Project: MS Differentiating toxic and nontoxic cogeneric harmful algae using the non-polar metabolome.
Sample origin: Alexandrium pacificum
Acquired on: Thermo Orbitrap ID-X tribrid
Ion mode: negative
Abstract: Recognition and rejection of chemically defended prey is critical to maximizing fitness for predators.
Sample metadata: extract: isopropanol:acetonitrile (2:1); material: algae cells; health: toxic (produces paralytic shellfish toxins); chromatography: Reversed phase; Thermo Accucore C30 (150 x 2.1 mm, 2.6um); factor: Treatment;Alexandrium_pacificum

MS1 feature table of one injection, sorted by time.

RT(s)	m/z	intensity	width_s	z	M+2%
254	637.479	1.2e5	4	-	-
254	727.515	6.1e5	4	1	13
254	945.577	3.4e5	5	1	-
254	779.604	3.1e5	4	1	-
254	771.518	2.7e5	4	1	-
254	743.532	2.5e5	4	1	-
254	767.532	2.3e5	6	1	-
254	700.484	2.2e5	5	-	-
254	823.573	1.5e5	4	-	-
254	425.400	1.4e5	8	-	-
254	839.572	1.4e5	4	-	-
254	1016.532	1.3e5	5	-	-
254	505.427	1.1e5	6	-	-
255	674.468	3.7e5	6	-	-
255	657.473	2.1e5	3	-	-
255	754.506	1.5e5	6	-	-
255	969.523	1.5e5	6	1	-
255	645.450	1.4e5	15	1	-
255	248.961	1.1e5	6	-	-
255	1321.942	1.1e5	5	1	-
256	623.536	5.2e5	5	1	-
256	607.567	4.8e5	25	1	-
256	619.567	3.8e5	11	1	-
256	821.467	3.6e5	5	1	18
256	495.454	3.0e5	4	1	-
256	495.443	2.7e5	7	-	-
256	631.458	1.9e5	4	-	-
256	815.641	1.7e5	4	1	-
256	760.513	6.9e5	4	1	-
256	701.500	6.3e5	14	1	-
256	697.460	5.9e5	4	1	35
256	787.513	3.6e5	4	-	-
256	621.582	3.3e5	12	1	-
256	819.484	1.9e5	4	1	-
256	810.538	1.2e5	5	-	-
257	563.540	4.4e5	4	1	-
257	911.520	1.7e5	3	1	-
257	1397.973	1.7e5	6	1	57
257	633.583	1.5e5	15	-	-
257	1057.577	1.5e5	4	1	-
